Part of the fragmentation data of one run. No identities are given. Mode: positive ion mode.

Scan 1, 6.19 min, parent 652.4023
ions <- data.frame(mz = c(85.1000, 87.0416, 89.0583, 133.0854, 135.0873, 144.0778, 166.0880, 177.1115, 221.1384, 232.1311, 243.1386, 291.2337, 316.8469, 337.2148, 407.2067, 527.3014, 591.3109, 645.0822, 645.4257, 647.0524, 650.7451, 652.4016),
  intensity = c(15, 16, 50, 38, 27, 19, 26, 49, 20, 17, 21, 35, 15, 16, 19, 15, 26, 19, 18, 17, 57, 100))

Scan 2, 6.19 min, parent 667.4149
ions <- data.frame(mz = c(89.0593, 121.0626, 133.0820, 144.0734, 165.0905, 177.1126, 188.1037, 221.1408, 232.1397, 237.1355, 247.2041, 336.1889, 357.2452, 371.2249, 451.2211, 570.1229, 657.3691, 664.1108, 664.7488, 665.4113, 665.7524, 667.4107),
  intensity = c(50, 39, 44, 39, 32, 52, 44, 65, 34, 36, 36, 34, 39, 32, 29, 30, 30, 30, 33, 72, 48, 100))

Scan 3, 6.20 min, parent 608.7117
ions <- data.frame(mz = c(85.1032, 89.0591, 121.0681, 127.1500, 133.0827, 144.0720, 155.1001, 165.0900, 166.0970, 177.1110, 188.0990, 221.1337, 229.1903, 247.2035, 289.1884, 291.2257, 311.1995, 354.2266, 355.2295, 529.3311, 559.3524, 607.0629),
  intensity = c(21, 100, 37, 35, 63, 28, 21, 30, 22, 71, 21, 42, 19, 34, 23, 24, 19, 19, 21, 23, 21, 52))

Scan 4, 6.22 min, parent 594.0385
ions <- data.frame(mz = c(89.0582, 102.0673, 131.0686, 133.0854, 144.0765, 147.0793, 166.0922, 177.1106, 199.1223, 210.1146, 232.1278, 243.1485, 247.1992, 265.1497, 311.2064, 407.2036, 451.2299, 496.2661, 545.9786, 586.3738, 588.6916, 594.0306),
  intensity = c(99, 21, 31, 78, 42, 24, 65, 75, 25, 34, 21, 22, 25, 27, 38, 42, 30, 27, 33, 22, 24, 100))

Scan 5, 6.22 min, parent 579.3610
ions <- data.frame(mz = c(85.1000, 89.0589, 102.0679, 133.0858, 166.0885, 177.1117, 188.1071, 210.1154, 221.1398, 243.1502, 247.2066, 289.1878, 291.2355, 331.1753, 333.2173, 393.2087, 407.2036, 539.2874, 572.0319, 577.3662, 577.7037, 579.3536),
  intensity = c(38, 97, 27, 100, 29, 63, 30, 44, 45, 27, 29, 42, 21, 21, 22, 21, 38, 31, 22, 56, 39, 85))

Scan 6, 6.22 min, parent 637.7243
ions <- data.frame(mz = c(89.0584, 107.0671, 133.0903, 144.0546, 149.0954, 165.0937, 177.1101, 210.1124, 247.2036, 254.1500, 272.8230, 291.2354, 311.1956, 333.7098, 451.2397, 599.6288, 622.3958, 629.0889, 630.4006, 630.7432, 635.4288, 637.7289),
  intensity = c(100, 16, 28, 16, 14, 23, 34, 20, 49, 25, 20, 18, 36, 18, 19, 15, 15, 18, 37, 15, 16, 52))

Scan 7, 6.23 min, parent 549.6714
ions <- data.frame(mz = c(85.0997, 89.0589, 102.0677, 121.0636, 127.1460, 133.0849, 144.0749, 146.0936, 165.0894, 177.1115, 188.1037, 199.1255, 221.1364, 232.1307, 247.2042, 254.1419, 291.2331, 311.6999, 333.2187, 451.2264, 544.0034, 544.3375),
  intensity = c(31, 77, 21, 31, 19, 100, 32, 19, 29, 99, 32, 20, 31, 19, 30, 29, 22, 19, 31, 23, 25, 21))

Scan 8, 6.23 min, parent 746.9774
ions <- data.frame(mz = c(89.0594, 133.0844, 134.0828, 166.0912, 177.1091, 188.1023, 199.1234, 200.1283, 221.1350, 243.1522, 247.2002, 265.1677, 291.2298, 407.2039, 451.2332, 706.3727, 738.9658, 739.4545, 744.3564, 744.4907, 744.9987, 746.9720),
  intensity = c(80, 42, 11, 13, 17, 13, 12, 11, 20, 18, 19, 14, 31, 30, 24, 10, 12, 10, 10, 56, 41, 100))

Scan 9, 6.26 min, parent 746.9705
ions <- data.frame(mz = c(85.1002, 87.0458, 89.0584, 121.0632, 133.0853, 175.0945, 177.1099, 221.1382, 243.1535, 247.2051, 291.2326, 309.1867, 675.3843, 706.9021, 735.9695, 736.4781, 736.9930, 738.4540, 738.9651, 744.4943, 744.9977, 746.9717),
  intensity = c(8, 5, 30, 8, 32, 11, 21, 13, 6, 11, 16, 7, 5, 6, 7, 15, 5, 8, 6, 44, 35, 100))

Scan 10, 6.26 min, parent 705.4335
ions <- data.frame(mz = c(85.1013, 87.0428, 89.0585, 121.0622, 124.0819, 131.0713, 133.0852, 165.0924, 166.0895, 188.1009, 199.1243, 210.1166, 243.1491, 247.2056, 265.1639, 291.2295, 694.9373, 695.4443, 701.9797, 702.9425, 703.4464, 705.4244),
  intensity = c(6, 8, 12, 6, 6, 6, 15, 8, 7, 6, 5, 7, 7, 13, 6, 7, 6, 6, 6, 62, 46, 100))

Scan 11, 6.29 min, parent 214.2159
ions <- data.frame(mz = c(89.8592, 172.9563, 189.9681, 214.2148),
  intensity = c(4, 4, 3, 100))

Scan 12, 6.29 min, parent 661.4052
ions <- data.frame(mz = c(85.0992, 89.0575, 121.0632, 133.0855, 177.1096, 188.1022, 199.1252, 203.1176, 221.1421, 227.1982, 243.1506, 247.2052, 291.2331, 309.1872, 407.2114, 452.2294, 495.2511, 650.4015, 650.9070, 658.9173, 659.4207, 661.3983),
  intensity = c(4, 9, 4, 15, 13, 3, 6, 4, 4, 6, 6, 10, 5, 4, 4, 4, 4, 6, 7, 33, 31, 100))

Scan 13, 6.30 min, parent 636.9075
ions <- data.frame(mz = c(89.0601, 102.0645, 105.0667, 133.0843, 155.0999, 166.0908, 177.1087, 210.1145, 247.2061, 265.1646, 291.2325, 485.3040, 496.2498, 518.2798, 579.3079, 626.4073, 628.3900, 628.8979, 633.4239, 634.4260, 634.9318, 636.9044),
  intensity = c(16, 9, 7, 41, 7, 6, 8, 7, 6, 8, 20, 6, 6, 6, 8, 9, 24, 18, 6, 16, 22, 100))

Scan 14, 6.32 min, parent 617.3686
ions <- data.frame(mz = c(89.0594, 133.0853, 177.1093, 245.9356, 246.9172, 247.9290, 248.9178, 269.9361, 287.9456, 290.9265, 329.9583, 331.9519, 373.9703, 393.9707, 413.9858, 455.9895, 475.9924, 477.9910, 540.0061, 614.8892, 615.3878, 617.3701),
  intensity = c(29, 14, 16, 28, 17, 25, 14, 22, 18, 20, 21, 14, 13, 39, 14, 20, 33, 24, 57, 34, 23, 100))

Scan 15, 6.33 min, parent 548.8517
ions <- data.frame(mz = c(87.0427, 89.0588, 102.0685, 133.0884, 144.0778, 155.0983, 166.0867, 188.1048, 232.1261, 247.1750, 295.6815, 298.1748, 311.2370, 352.2538, 363.1736, 433.2560, 491.3317, 493.2654, 537.8616, 540.3378, 546.8793, 548.8501),
  intensity = c(27, 57, 26, 68, 37, 26, 35, 34, 44, 25, 24, 34, 26, 37, 34, 37, 25, 32, 41, 45, 34, 100))

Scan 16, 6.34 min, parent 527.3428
ions <- data.frame(mz = c(85.0991, 89.0590, 127.1453, 128.1505, 133.0851, 165.0908, 177.1122, 188.1051, 204.1192, 210.1199, 227.1980, 247.1999, 254.1410, 276.1555, 291.2249, 341.3066, 355.2408, 421.2778, 451.2159, 456.2590, 518.3354, 527.3460),
  intensity = c(60, 100, 41, 46, 80, 45, 51, 42, 34, 50, 41, 55, 53, 37, 70, 36, 40, 40, 43, 88, 64, 57))

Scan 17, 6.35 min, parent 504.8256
ions <- data.frame(mz = c(80.0563, 85.1012, 89.0584, 91.0686, 105.0393, 133.0826, 145.0120, 155.0642, 165.0899, 166.0176, 176.0986, 196.1090, 247.2056, 248.1283, 277.0927, 277.1505, 355.2333, 482.7584, 494.3297, 496.3205, 497.8173, 503.3163),
  intensity = c(22, 32, 100, 20, 16, 55, 17, 21, 34, 18, 16, 23, 23, 18, 20, 20, 27, 17, 19, 28, 17, 17))

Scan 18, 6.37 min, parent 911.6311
ions <- data.frame(mz = c(121.0992, 131.0635, 155.0833, 218.9711, 247.1996, 267.1592, 324.0510, 324.1440, 345.2188, 377.1252, 378.9788, 386.0128, 466.2173, 668.8672, 679.4880, 807.4341, 897.9858, 907.6654, 908.6686, 909.4393, 909.5070, 911.6314),
  intensity = c(3, 2, 3, 4, 2, 3, 3, 2, 2, 3, 3, 3, 3, 3, 3, 2, 3, 9, 2, 5, 3, 100))

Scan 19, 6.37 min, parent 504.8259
ions <- data.frame(mz = c(85.0996, 95.0882, 136.0844, 146.0179, 149.1075, 165.0930, 178.1154, 186.0819, 188.1036, 210.1178, 221.1372, 232.1248, 247.2034, 254.1452, 277.0843, 289.6834, 339.7305, 347.2579, 431.2806, 433.2628, 496.3242, 496.8134),
  intensity = c(86, 44, 38, 44, 49, 46, 42, 38, 40, 58, 100, 58, 40, 46, 43, 44, 54, 39, 43, 61, 42, 39))

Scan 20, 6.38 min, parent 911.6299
ions <- data.frame(mz = c(83.0774, 118.0891, 133.0859, 157.1245, 181.0004, 270.1926, 428.1125, 463.2477, 599.2240, 629.2854, 677.0443, 731.3976, 733.8575, 790.4233, 821.3877, 850.4130, 900.6000, 908.6942, 909.0543, 909.4511, 909.6845, 911.6303),
  intensity = c(5, 4, 4, 4, 4, 4, 4, 4, 4, 5, 6, 4, 4, 4, 4, 4, 4, 6, 6, 21, 4, 100))

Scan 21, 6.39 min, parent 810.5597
ions <- data.frame(mz = c(89.0600, 145.0974, 156.9744, 175.0964, 184.0714, 199.1500, 223.1516, 259.1117, 261.2367, 291.2327, 409.0379, 451.2482, 588.3195, 635.4295, 670.3951, 691.3486, 706.3294, 751.3900, 793.5382, 794.5339, 808.4603, 810.5591),
  intensity = c(13, 12, 6, 8, 21, 7, 7, 6, 9, 12, 6, 9, 6, 7, 6, 8, 6, 8, 9, 9, 9, 100))

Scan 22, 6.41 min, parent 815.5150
ions <- data.frame(mz = c(91.0720, 125.0029, 157.9971, 184.0719, 185.1107, 186.0692, 208.1314, 227.1788, 257.1284, 397.2890, 419.2509, 514.7388, 529.4592, 572.3307, 691.3649, 767.8403, 811.5523, 812.4188, 812.5218, 813.4379, 813.6884, 815.5134),
  intensity = c(3, 3, 3, 31, 3, 3, 4, 3, 3, 4, 3, 3, 3, 3, 3, 3, 4, 4, 3, 3, 5, 100))

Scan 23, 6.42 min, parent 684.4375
ions <- data.frame(mz = c(167.0891, 191.1384, 200.0950, 230.1129, 272.2501, 292.2374, 325.2147, 335.7605, 370.3044, 375.2121, 377.2510, 462.8689, 521.2907, 553.3030, 597.3302, 631.4256, 644.3318, 680.9355, 681.9383, 682.3936, 682.8812, 684.4348),
  intensity = c(6, 6, 6, 5, 6, 5, 7, 6, 8, 5, 5, 5, 6, 5, 12, 5, 5, 9, 7, 11, 8, 100))

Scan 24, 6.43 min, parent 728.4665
ions <- data.frame(mz = c(91.0424, 120.0888, 131.0849, 133.0878, 141.0502, 161.1213, 239.1798, 242.2820, 284.2461, 425.2938, 426.2617, 485.2860, 545.3047, 605.3231, 606.3271, 641.3422, 665.3548, 666.3501, 676.7345, 725.3715, 726.3687, 728.4575),
  intensity = c(7, 6, 6, 6, 6, 6, 6, 9, 7, 9, 7, 8, 11, 12, 6, 14, 29, 16, 9, 100, 24, 91))

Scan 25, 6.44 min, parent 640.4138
ions <- data.frame(mz = c(87.0471, 124.0771, 133.0899, 186.0873, 242.2835, 257.2213, 273.0121, 303.1464, 425.7918, 519.2967, 523.2720, 553.2946, 554.2928, 567.5984, 577.3382, 579.1843, 579.3169, 580.3165, 635.4624, 637.3541, 638.3724, 640.4122),
  intensity = c(6, 6, 13, 7, 8, 6, 6, 12, 6, 8, 8, 10, 7, 7, 7, 7, 15, 11, 6, 15, 10, 100))

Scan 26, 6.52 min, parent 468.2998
ions <- data.frame(mz = c(80.0547, 85.1021, 87.1060, 89.0584, 102.0653, 133.0851, 134.0951, 144.0778, 149.1306, 166.0874, 221.1361, 265.1636, 272.1978, 272.6985, 287.1484, 316.7202, 373.2155, 378.1773, 427.1401, 457.3017, 466.2940, 468.2984),
  intensity = c(8, 12, 6, 24, 10, 19, 8, 7, 7, 9, 7, 6, 7, 7, 6, 6, 15, 8, 7, 15, 10, 100))

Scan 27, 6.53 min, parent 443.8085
ions <- data.frame(mz = c(85.0985, 87.0436, 89.0577, 112.0078, 133.0871, 143.0816, 147.9806, 175.1449, 177.1115, 201.1370, 210.1162, 217.1073, 254.1304, 298.1643, 322.3271, 340.7148, 350.0892, 351.1971, 399.1915, 435.2898, 435.7959, 442.2523),
  intensity = c(47, 27, 50, 21, 52, 25, 23, 22, 100, 24, 66, 27, 57, 30, 23, 26, 38, 29, 27, 31, 50, 22))

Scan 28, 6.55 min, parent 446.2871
ions <- data.frame(mz = c(86.1031, 89.0594, 99.1146, 133.0821, 151.9948, 155.1008, 166.0872, 178.1181, 186.1161, 188.1036, 189.1064, 210.1185, 257.2411, 291.1111, 294.2134, 333.1807, 351.1946, 422.2436, 435.7932, 435.8143, 439.6583, 446.2813),
  intensity = c(7, 14, 13, 15, 8, 7, 18, 7, 10, 15, 7, 17, 8, 7, 8, 9, 17, 7, 8, 9, 7, 100))

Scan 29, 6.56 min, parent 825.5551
ions <- data.frame(mz = c(89.0565, 115.0541, 129.0542, 133.0850, 177.1122, 191.0729, 309.1416, 360.9700, 383.3329, 463.2868, 485.1641, 536.3037, 628.9684, 643.3360, 703.3969, 725.8324, 763.4199, 768.5713, 821.5983, 822.6086, 823.4130, 825.5595),
  intensity = c(2, 2, 2, 6, 4, 2, 2, 2, 2, 2, 3, 3, 2, 4, 3, 3, 4, 2, 7, 4, 11, 100))

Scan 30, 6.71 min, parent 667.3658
ions <- data.frame(mz = c(119.0859, 133.0845, 166.0895, 190.0966, 243.1957, 272.1757, 330.2676, 421.1657, 427.2814, 444.1794, 485.3401, 487.2987, 521.5956, 605.3679, 607.3480, 652.3777, 661.7229, 663.4563, 664.4719, 665.3833, 665.4862, 667.3669),
  intensity = c(7, 8, 9, 7, 7, 7, 7, 8, 16, 8, 12, 9, 8, 12, 10, 8, 10, 21, 40, 16, 19, 100))

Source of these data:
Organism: Homo sapiens
MS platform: maXis impact HD
Preparation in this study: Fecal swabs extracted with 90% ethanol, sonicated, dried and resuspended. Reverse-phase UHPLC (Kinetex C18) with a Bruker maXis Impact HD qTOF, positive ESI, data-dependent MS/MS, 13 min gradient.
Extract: 90% ethanol-water
Method: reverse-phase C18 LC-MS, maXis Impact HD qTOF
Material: stool (fecal swab)
Title: American Gut Phase 1 - Metabolomics
